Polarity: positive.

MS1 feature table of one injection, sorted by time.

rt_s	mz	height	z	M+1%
324	159.971	9.6e0	-	-
324	520.245	3.2e1	1	38
324	522.208	7.1e0	-	-
325	115.969	1.4e1	-	-
325	158.007	1.9e1	-	-
325	112.519	5.1e0	-	-
326	143.047	5.1e0	-	-
327	100.507	1.0e1	-	-
327	149.028	7.3e0	-	-
327	641.173	9.1e0	-	-
328	182.189	4.1e0	-	-
328	242.888	3.0e0	-	-
329	186.963	3.8e1	-	-
329	744.223	2.3e1	-	-
329	130.010	1.0e1	-	-
329	241.892	5.1e0	-	-
329	392.279	5.1e0	-	-
330	625.191	6.1e0	-	-
330	117.934	7.0e0	-	-
331	110.522	5.1e0	-	-
331	609.286	1.3e1	-	-
333	715.200	1.9e1	-	-
333	451.211	5.1e0	-	-
333	834.271	4.1e0	-	-
334	171.997	1.4e1	-	-
334	114.975	1.3e1	-	-
335	271.193	9.1e0	-	-
335	328.294	7.1e0	-	-
335	111.523	7.1e0	-	-
335	736.224	2.0e0	-	-
336	139.994	1.2e1	-	-
336	141.961	3.6e1	-	-
336	100.509	8.9e0	-	-
337	149.037	3.0e0	-	-
338	565.167	7.1e0	-	-
338	129.956	3.0e0	-	-
339	112.960	1.2e1	-	-
339	139.030	4.1e0	-	-
339	102.134	3.0e0	-	-
339	102.093	7.1e0	-	-
